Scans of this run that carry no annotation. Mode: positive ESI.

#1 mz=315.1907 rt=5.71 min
141.0812	69
207.0765	70
209.1279	99
279.2163	100
282.2044	72
299.1956	174
300.2081	89
313.1107	85
313.1833	77
315.1941	999

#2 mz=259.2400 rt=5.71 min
105.0696	269
107.0450	195
119.0837	307
121.1032	205
134.0360	331
135.1185	238
149.1319	224
161.1321	329
207.1260	374
259.2397	999

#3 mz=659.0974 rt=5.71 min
222.0185	361
335.2218	224
339.1882	208
341.2075	354
345.2398	742
424.0957	620
623.1231	503
624.1293	238
625.1264	295
659.1045	999

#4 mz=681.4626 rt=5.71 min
315.1907	299
317.2056	113
327.2291	999
328.2323	216
345.2380	225
359.2164	409
360.2188	106
361.2318	168
387.2507	441
388.2515	100

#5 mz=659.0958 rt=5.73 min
222.0199	230
339.1955	180
345.2390	438
424.0959	843
425.0984	219
426.0915	260
623.1228	708
624.1314	452
625.1190	391
659.1022	999

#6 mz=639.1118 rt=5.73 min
182.0267	238
200.0386	243
315.1912	324
316.1940	109
317.2075	163
345.2408	999
346.2445	209
347.2498	58
637.1211	135
639.1202	131

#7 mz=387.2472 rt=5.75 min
121.1020	29
128.0612	39
158.0743	29
161.0927	31
327.2288	999
328.2294	192
329.2339	57
345.2445	63
385.2344	76
387.2495	231

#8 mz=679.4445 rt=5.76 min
313.1736	56
315.1930	326
316.1937	109
317.1745	141
317.2097	80
327.2287	999
328.2324	116
383.2223	53
387.2514	825
388.2554	265

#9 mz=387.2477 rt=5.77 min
107.0834	35
137.1335	42
184.1222	31
327.2294	999
328.2316	345
329.2330	61
345.2383	41
385.2018	63
385.2365	87
387.2502	428

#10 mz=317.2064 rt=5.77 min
105.0708	84
129.0669	94
137.0962	81
148.9286	85
299.2008	347
300.2030	144
301.2114	85
302.2225	87
315.1918	931
317.2077	999

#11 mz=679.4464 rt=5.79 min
313.1783	92
315.1909	503
316.1946	113
317.2069	229
327.2295	999
328.2317	280
345.2378	65
359.2188	69
387.2497	995
388.2521	178

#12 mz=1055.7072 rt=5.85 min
238.1560	60
325.1635	217
325.2607	62
326.1633	87
538.3559	64
539.3565	999
540.3560	244
541.3600	55
726.7856	59
801.4266	64

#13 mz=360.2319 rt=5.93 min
105.0705	63
131.0910	83
140.0523	91
159.1162	71
166.0723	65
171.1151	80
181.0946	77
189.1268	79
329.1977	71
360.2355	999

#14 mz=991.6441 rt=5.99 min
315.1632	222
316.1673	261
333.1724	389
351.1802	218
619.4036	194
620.3959	219
637.4128	999
638.4198	547
697.4341	588
698.4391	318

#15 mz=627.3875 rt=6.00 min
315.1611	536
316.1655	240
333.1738	999
351.1859	493
369.1942	315
591.3737	391
592.3734	257
609.3815	341
625.3828	254
627.3912	277

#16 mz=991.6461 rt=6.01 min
315.1623	193
333.1741	278
351.1883	192
619.4026	302
620.4096	162
637.4109	999
638.4159	361
695.4189	161
697.4324	754
698.4308	241

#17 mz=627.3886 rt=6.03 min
315.1612	547
315.1885	314
317.2079	407
333.1743	671
333.2029	999
334.1765	189
334.2040	294
351.1829	307
591.3732	256
625.3882	217

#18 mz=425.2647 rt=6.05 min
109.1003	999
145.1011	263
157.0967	219
159.0791	280
207.1194	184
227.1430	280
237.1242	235
255.1359	223
407.2566	311
425.2641	680

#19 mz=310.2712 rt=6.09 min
107.0855	59
109.1026	74
155.1091	55
193.1187	79
194.1222	81
275.1972	136
277.2096	60
293.1724	77
293.2112	999
294.2148	247

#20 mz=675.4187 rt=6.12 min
275.1985	102
287.2378	129
315.1929	999
327.2296	747
328.2246	142
333.1848	115
362.2356	119
387.2509	505
388.2609	153
441.2477	111

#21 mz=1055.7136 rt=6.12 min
205.0496	61
323.1479	72
325.1619	326
326.1674	50
537.3368	67
539.3558	999
540.3577	535
541.3513	89
542.3691	62
772.8090	49

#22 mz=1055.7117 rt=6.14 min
323.1481	38
325.1639	215
326.1678	92
349.1732	34
537.3381	54
539.3558	999
540.3597	265
541.3538	86
542.3618	34
644.8884	48

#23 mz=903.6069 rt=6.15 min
237.1892	45
323.1447	38
325.1619	804
326.1654	194
379.2059	34
407.2834	34
537.3415	55
539.3553	999
540.3580	329
541.3571	93

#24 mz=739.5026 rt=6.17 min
327.2286	104
328.2313	77
357.2369	125
373.2288	51
375.2487	999
376.2529	289
377.2287	149
378.2357	63
387.2478	84
388.2515	57

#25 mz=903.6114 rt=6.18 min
325.1620	656
326.1653	181
409.2311	21
537.3348	22
539.3549	999
540.3572	356
541.3632	71

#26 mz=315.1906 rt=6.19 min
117.0659	113
156.1027	80
171.1154	143
177.1250	113
183.1118	89
251.1929	79
281.1878	113
286.2814	84
299.1991	160
315.1932	999

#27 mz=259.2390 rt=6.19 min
105.0672	132
119.0847	130
123.1164	139
135.1159	257
149.1329	150
161.1311	167
175.1476	164
177.1641	176
203.1776	245
259.2418	999

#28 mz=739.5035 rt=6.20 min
327.2308	216
357.2342	83
373.2013	49
375.1652	53
375.2513	999
376.2529	264
377.2296	266
377.2552	114
387.2517	131
391.2125	58

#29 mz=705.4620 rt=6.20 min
327.2299	999
328.2329	293
329.2386	71
339.1939	49
340.1979	72
341.2070	266
342.2115	50
387.2506	576
388.2547	141
391.2126	47

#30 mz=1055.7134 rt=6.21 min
325.1623	342
326.1655	68
539.3564	999
540.3589	363
541.3604	82

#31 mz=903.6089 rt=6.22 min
325.1628	686
326.1655	122
539.3571	999
540.3591	278
541.3624	48

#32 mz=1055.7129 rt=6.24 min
325.1623	252
326.1638	47
327.1649	22
539.3557	999
540.3593	320
541.3605	42

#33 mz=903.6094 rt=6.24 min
325.1626	717
326.1653	108
539.3562	999
540.3589	302
541.3604	51

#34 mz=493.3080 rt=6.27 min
95.0799	87
177.1074	66
312.1828	55
350.2277	89
395.2927	74
473.3131	55
493.3143	999

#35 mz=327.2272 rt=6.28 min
143.0872	68
149.1284	75
199.1676	67
265.2581	67
269.2200	64
282.2822	123
282.3085	49
310.2732	999
311.2781	151
327.2273	118

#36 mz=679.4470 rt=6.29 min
315.1934	659
316.1982	80
317.2072	94
327.2291	999
328.2318	178
385.2373	59
387.2502	804
388.2542	184
425.0923	59
431.1661	56

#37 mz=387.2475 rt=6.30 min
103.0577	37
109.1026	64
221.1242	64
327.2286	999
328.2334	124
329.2181	50
329.2419	71
384.2331	43
385.2342	92
387.2502	666

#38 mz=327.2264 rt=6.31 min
131.0809	62
143.0853	78
213.1870	73
247.2395	93
265.2545	183
282.2791	124
310.2741	999
311.2741	280
312.2807	56
325.1884	60

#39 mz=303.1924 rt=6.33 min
105.0694	226
117.0694	124
131.0842	203
133.1021	147
145.1000	155
167.0710	276
182.0932	999
183.0965	156
301.2160	407
303.1947	814

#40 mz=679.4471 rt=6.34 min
315.1928	999
316.1998	224
317.2103	228
327.2284	662
328.2315	155
350.2666	106
361.2285	185
387.2505	915
388.2525	285
389.2654	106

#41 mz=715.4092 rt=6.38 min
327.2245	122
349.2017	88
350.2667	999
351.2700	241
355.1682	76
387.2491	219
388.2517	126
427.2357	89
713.4404	162
715.4122	167

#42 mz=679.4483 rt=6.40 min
315.1930	999
316.1972	257
317.2083	139
319.2268	30
327.2289	291
328.2346	63
385.2323	38
387.2501	727
388.2523	133
389.2564	36

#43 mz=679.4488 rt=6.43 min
315.1929	999
316.1964	170
317.2023	51
327.2278	110
328.2352	29
385.2390	21
387.2506	401
388.2536	118

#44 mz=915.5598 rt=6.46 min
331.1563	306
349.1698	424
350.1727	89
367.1774	238
368.1804	151
620.3277	164
621.3433	96
623.3608	999
624.3586	311
625.3769	133

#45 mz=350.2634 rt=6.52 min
94.0336	77
95.0896	75
113.1378	75
133.1027	97
159.0770	74
301.6691	75
311.2748	74
317.2437	85
333.1450	95
350.2678	999

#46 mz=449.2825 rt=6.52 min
119.0838	60
151.0761	73
247.1134	59
350.2674	200
389.1703	56
405.1653	92
446.2482	105
447.2486	110
449.2868	999

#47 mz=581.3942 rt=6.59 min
305.1333	35
315.1759	29
316.2279	35
329.1809	35
351.1604	32
407.2178	28
535.6761	41
551.3787	53
579.3896	52
581.3973	999

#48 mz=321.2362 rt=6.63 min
137.1337	67
149.0996	73
151.1080	111
161.0952	73
175.1426	104
278.7300	80
291.2391	83
301.2159	341
305.2095	123
319.2226	999

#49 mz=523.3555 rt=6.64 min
198.1508	42
199.0578	78
199.0789	63
218.0566	59
351.1288	58
394.2037	67
493.3459	38
507.2861	50
521.2625	68
523.3592	999

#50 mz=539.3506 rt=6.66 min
155.0730	101
199.0566	106
323.1472	190
325.1621	386
326.1657	73
337.2478	91
497.1715	50
507.4950	51
537.3397	999
539.3551	576

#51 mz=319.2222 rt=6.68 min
121.0998	46
141.0671	37
147.1203	37
161.1296	52
299.1946	32
301.2126	324
302.2194	104
303.2198	49
317.2081	322
319.2252	999

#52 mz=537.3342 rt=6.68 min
153.0529	62
193.0832	101
199.0560	152
241.1055	50
319.2221	68
323.1486	190
324.1484	101
325.1642	212
469.3507	42
537.3402	999

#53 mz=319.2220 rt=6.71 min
117.0702	31
121.0664	29
157.1000	38
175.1465	28
281.1946	34
301.2140	472
302.2196	82
303.2225	30
317.2086	256
319.2253	999

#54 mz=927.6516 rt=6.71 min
317.1770	326
318.1847	94
333.1782	130
335.1882	702
336.1890	143
353.1989	414
354.2030	105
355.1973	90
631.4250	999
632.4267	330

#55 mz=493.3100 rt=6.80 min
137.0962	54
139.0726	53
200.1035	90
261.1011	53
326.1436	53
335.1895	50
491.2661	51
491.3349	83
491.4201	58
493.3116	999

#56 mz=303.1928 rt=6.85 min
122.0731	43
139.0753	141
155.0993	47
167.0709	246
181.0855	89
182.0941	542
183.0973	87
301.1375	43
301.2169	43
303.1961	999

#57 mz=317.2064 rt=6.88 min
145.0599	89
159.0749	93
175.1121	64
183.1358	61
219.1350	63
237.1380	62
299.1996	108
301.2149	131
315.1965	134
317.2088	999

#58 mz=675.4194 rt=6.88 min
175.0785	81
221.1275	78
227.1449	75
255.1621	86
302.1594	87
350.2664	999
351.2675	139
361.2300	82
377.2280	109
640.4151	104

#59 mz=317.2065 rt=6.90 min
129.0697	91
137.0599	103
145.0608	112
145.1040	122
195.0778	96
213.1301	75
297.1802	155
301.2131	79
315.2337	84
317.2088	999

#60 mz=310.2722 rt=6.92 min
121.0980	69
149.1312	76
158.1033	66
193.1051	86
198.0978	64
247.2429	67
265.2486	233
266.2578	107
282.2785	157
310.2732	999

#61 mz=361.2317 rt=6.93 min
166.0795	53
173.1387	57
213.1270	47
341.1655	102
343.2224	47
344.2987	70
359.1887	102
359.2286	91
361.2346	999

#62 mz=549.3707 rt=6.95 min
210.1414	69
283.2572	65
349.3198	67
364.1833	66
419.2232	55
501.1773	47
502.7209	63
509.5622	65
547.3473	78
549.3754	999

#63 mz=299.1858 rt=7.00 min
157.1007	84
179.1064	97
182.0930	127
199.1575	77
257.2463	77
268.1711	86
279.2232	86
284.1797	139
296.1883	80
299.1884	999

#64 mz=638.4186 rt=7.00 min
256.1310	96
317.2099	179
337.9724	76
344.2367	113
491.8115	82
581.4014	115
606.3901	284
608.4082	228
609.4122	96
638.4236	999

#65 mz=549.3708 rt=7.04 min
123.0407	45
156.0207	46
211.1259	59
242.9837	51
243.1015	46
272.1814	47
379.9809	46
399.2427	84
547.3752	43
549.3771	999

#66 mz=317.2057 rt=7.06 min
105.0697	111
121.0623	106
142.0798	132
159.1187	106
161.0974	116
167.0841	110
185.0978	103
301.2173	636
315.1941	362
317.2081	999

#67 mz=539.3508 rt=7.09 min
193.0781	232
199.0576	414
251.1264	87
323.1457	360
324.1496	161
325.1616	698
326.1646	116
411.2044	79
537.3399	396
539.3528	999

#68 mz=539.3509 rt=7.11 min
137.0939	90
199.0578	438
251.1276	91
267.2038	103
323.1451	116
324.1504	208
325.1621	770
326.1668	171
537.3370	320
539.3538	999

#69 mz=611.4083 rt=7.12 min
165.1200	77
258.1465	106
317.2073	999
318.2095	182
353.2190	71
368.7217	70
441.2854	139
595.3713	87
608.4298	71
611.4102	350

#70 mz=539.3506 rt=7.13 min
119.0865	77
181.0426	73
199.0560	528
230.1282	74
237.1812	130
323.1438	274
325.1605	965
326.1660	185
537.3359	314
539.3553	999

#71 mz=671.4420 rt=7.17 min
46.0253	27
317.2067	136
318.2109	26
375.2052	30
377.2297	999
378.2327	274
379.2322	44
379.2851	35
381.2089	30
611.2664	27

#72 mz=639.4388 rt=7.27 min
109.0981	24
131.0873	26
137.0986	30
173.1324	30
203.1459	30
377.2565	23
549.3543	36
550.3619	28
609.4197	39
639.4454	999

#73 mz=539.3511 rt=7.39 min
167.1045	32
181.0442	28
199.0579	468
200.0598	40
212.1654	24
237.1788	41
251.1299	30
325.1616	728
326.1646	154
539.3557	999

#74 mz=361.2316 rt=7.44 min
105.0689	226
145.0984	85
147.1187	95
201.1835	72
203.1800	78
215.1093	76
215.1385	104
265.1356	97
359.2935	133
361.2350	999

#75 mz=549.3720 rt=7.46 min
149.0938	8
209.0849	6
318.2014	10
325.1979	6
383.2387	20
384.2473	8
517.3452	12
518.2369	9
547.3323	7
549.3766	999

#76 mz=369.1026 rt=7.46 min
139.0716	75
140.0852	108
153.0464	80
167.0683	100
181.0891	84
182.0940	145
195.0975	101
212.1443	87
229.0885	78
369.1054	999

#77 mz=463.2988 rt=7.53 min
183.1149	78
195.1140	84
199.0911	105
270.1016	84
312.1983	91
326.1721	78
361.2025	116
377.1896	157
461.2514	81
463.3028	999

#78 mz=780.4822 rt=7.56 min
370.1780	27
394.2666	24
398.3049	18
398.7297	24
407.2897	19
423.1223	17
483.2557	34
493.2471	24
777.4957	18
780.4880	999

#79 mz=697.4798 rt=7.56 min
209.1335	35
221.1570	27
241.1577	31
285.2523	29
334.2239	28
375.2500	37
379.2149	22
495.6556	30
667.4749	32
697.4835	999

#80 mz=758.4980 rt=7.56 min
134.0973	100
139.1121	140
171.1376	229
291.1756	145
298.2375	999
299.2398	224
394.2752	119
629.4232	763
630.4269	330
755.5453	138

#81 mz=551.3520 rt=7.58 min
155.0666	31
227.1210	42
314.1745	37
373.1803	32
380.1654	31
479.2579	33
493.2701	33
549.2515	46
549.3759	341
551.3548	999

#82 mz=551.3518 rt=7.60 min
186.0880	38
250.1409	30
318.2019	88
425.2155	35
492.2488	32
532.2436	41
533.2446	35
549.2500	62
549.3748	270
551.3549	999

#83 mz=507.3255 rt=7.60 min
142.0618	46
171.0597	49
230.1085	37
259.1210	40
372.6963	37
381.1935	41
407.2497	34
421.2151	47
505.3816	47
507.3289	999

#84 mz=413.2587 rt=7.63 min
107.0860	121
123.0758	133
144.0797	128
173.0974	148
244.1134	119
346.2302	105
397.3118	133
398.3272	106
411.3207	114
413.2628	999

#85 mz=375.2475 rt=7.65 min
105.0701	85
178.0710	99
198.0531	72
346.4191	75
358.3103	659
359.3107	284
372.1037	135
373.1068	156
373.2350	80
375.2510	999

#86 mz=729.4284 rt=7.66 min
273.1444	72
275.1706	84
293.1687	65
407.2597	72
408.2388	70
439.2278	84
515.3265	61
575.3312	85
727.4577	999
729.4333	520

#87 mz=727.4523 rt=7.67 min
191.1039	75
273.1450	216
274.1478	87
302.1503	69
351.1837	61
353.2105	149
363.2531	75
382.2130	148
408.2608	77
727.4568	999

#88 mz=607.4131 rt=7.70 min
221.1363	43
235.1423	40
267.1364	44
278.9723	38
300.1373	45
325.1565	46
442.2758	58
604.4020	40
605.3352	43
607.4176	999

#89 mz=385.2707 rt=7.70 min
105.0703	185
107.0823	91
123.1192	106
133.0974	82
151.1087	89
305.0951	84
367.2678	114
368.2536	109
383.2580	101
385.2736	999

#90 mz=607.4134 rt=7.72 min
137.0987	13
293.1938	19
312.1965	12
401.6699	18
441.2736	15
443.3177	16
549.3832	13
604.3994	13
605.3896	13
607.4184	999

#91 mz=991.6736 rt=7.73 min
407.2559	123
607.4167	999
608.4205	437
609.4222	96
610.4243	26

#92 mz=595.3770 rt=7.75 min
199.0945	22
243.1166	19
259.1134	22
263.1761	22
300.1991	21
469.2379	19
509.2692	24
563.3860	27
593.4033	134
595.3803	999

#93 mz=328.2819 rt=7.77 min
119.0842	86
133.0993	73
135.1169	79
161.0983	85
171.1100	72
173.1360	93
237.2187	74
238.2246	67
282.2420	999
283.2450	225

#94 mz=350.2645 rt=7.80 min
119.0829	72
121.0981	81
141.1661	64
161.1294	114
195.1139	57
217.1704	59
269.1958	48
293.1699	82
318.0979	57
350.2677	999

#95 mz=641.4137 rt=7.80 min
149.0960	125
165.0924	154
181.1000	141
189.1200	97
196.1376	99
239.1472	108
325.1887	111
639.4055	999
639.5182	99
641.4147	700

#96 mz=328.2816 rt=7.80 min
109.1014	81
135.1192	54
219.2114	111
237.2176	87
238.2221	63
255.2358	54
282.2422	999
283.2469	172
299.2007	50
328.2831	150

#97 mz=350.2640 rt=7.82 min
113.0573	62
121.0675	45
129.0732	41
130.0783	54
175.1098	48
183.1181	49
199.1123	65
317.2469	53
348.2538	95
350.2655	999

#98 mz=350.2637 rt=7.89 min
95.0884	52
101.0667	44
133.1022	37
155.1445	51
186.1435	45
227.1293	69
287.1767	52
330.2484	39
335.2553	80
350.2663	999

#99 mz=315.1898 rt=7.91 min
109.1026	67
161.1346	77
177.1298	60
223.1046	68
292.1732	106
313.1756	67
313.2220	50
315.1919	999

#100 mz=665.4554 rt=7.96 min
148.1165	25
324.1888	26
341.2034	36
350.2645	35
363.2866	24
379.2790	33
500.3297	26
662.4439	33
663.3655	26
665.4591	999

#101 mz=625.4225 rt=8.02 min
263.1748	68
323.2540	102
350.2622	145
359.2569	147
441.2854	201
442.2889	155
455.2971	79
456.2991	114
579.3962	74
625.4276	999

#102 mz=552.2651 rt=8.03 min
125.0229	63
137.0938	114
186.0839	74
293.2040	90
318.2029	143
492.2486	165
493.2620	68
549.2430	68
549.3734	88
552.2701	999

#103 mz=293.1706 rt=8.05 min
105.0696	55
109.1041	36
145.1096	36
166.9392	34
176.0173	34
181.0469	137
258.0438	45
259.2055	67
279.2145	54
293.1719	999

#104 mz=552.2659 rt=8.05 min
232.1720	48
314.1720	48
318.2041	227
352.1624	48
381.1653	69
492.2481	219
493.2469	120
494.2516	86
549.3694	41
552.2687	999

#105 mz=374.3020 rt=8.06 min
105.0700	380
106.0690	115
121.0639	159
122.0980	137
135.1132	114
271.2305	119
358.3094	97
372.2505	84
372.2915	129
374.3051	999

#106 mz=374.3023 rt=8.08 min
105.0682	215
121.0661	42
122.0955	351
145.1016	40
208.1108	31
243.1352	38
253.2204	39
271.2336	45
372.2902	70
374.3049	999

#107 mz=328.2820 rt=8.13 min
219.2117	20
237.2213	46
255.2328	35
282.2434	999
283.2479	138
284.2475	24
328.2850	125

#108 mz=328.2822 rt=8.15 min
135.1148	38
219.2111	31
237.2202	64
238.2227	28
254.2476	31
255.2324	50
282.2428	999
283.2458	166
284.2478	21
328.2841	134

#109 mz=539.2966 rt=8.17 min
421.2386	70
434.2446	141
435.2510	143
436.2582	93
448.2559	45
451.2509	54
494.2643	64
507.2743	229
508.2738	106
539.2996	999

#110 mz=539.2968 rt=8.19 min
421.2403	92
434.2447	114
435.2514	184
436.2583	88
437.2601	47
464.2853	54
507.2763	240
508.2826	115
509.2810	48
539.3007	999

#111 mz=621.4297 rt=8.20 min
140.0577	60
158.1042	59
274.9607	61
323.2570	132
324.2524	76
350.2668	123
536.3389	66
618.4783	68
619.4365	73
621.4338	999

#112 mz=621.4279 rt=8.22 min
171.1127	112
177.0719	86
315.1613	184
323.2561	92
347.1813	78
350.2732	117
387.2140	90
591.4165	156
619.4408	142
621.4320	999

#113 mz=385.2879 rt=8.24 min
105.0698	113
109.0627	90
125.0631	63
211.8808	65
255.1242	82
290.2150	66
303.1634	70
327.2309	94
383.2667	88
385.2918	999

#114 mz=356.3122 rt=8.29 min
155.1092	61
167.1435	72
182.1152	118
293.2825	135
310.3096	89
315.1610	69
338.3057	999
339.3073	284
340.3107	54
354.1953	56

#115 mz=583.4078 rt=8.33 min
159.1163	93
407.2233	82
421.2402	133
422.2392	75
494.2692	73
553.2781	123
566.4156	75
581.3123	999
581.3952	272
583.4128	86

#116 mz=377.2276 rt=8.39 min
166.0826	59
195.1560	54
212.0634	52
264.1187	57
289.1457	55
315.1559	58
334.1809	53
335.2434	52
375.2451	93
377.2296	999

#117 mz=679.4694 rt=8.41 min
144.0854	54
149.0963	60
215.1093	49
271.1619	53
376.2464	43
649.4583	74
650.4678	54
658.4258	42
676.4207	44
679.4754	999

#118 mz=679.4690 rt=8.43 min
109.0993	84
169.1055	87
191.1479	61
237.1560	58
337.2633	61
361.2268	59
649.4638	158
650.4638	73
677.1581	67
679.4760	999

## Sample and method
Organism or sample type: Cyanobacteria
Instrument: maXis
Study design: A crude extract library of field-collected marine cyanobacteria from Panama and the Red Sea, profiled by LC-MS/MS for natural product discovery. Each run is a different field collection, with no designed comparison between groups.
Preparation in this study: Crude extracts of field-collected cyanobacteria analysed by LC-MS/MS on a Bruker maXis instrument.
Material: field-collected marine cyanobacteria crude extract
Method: maXis LC-MS/MS
Study: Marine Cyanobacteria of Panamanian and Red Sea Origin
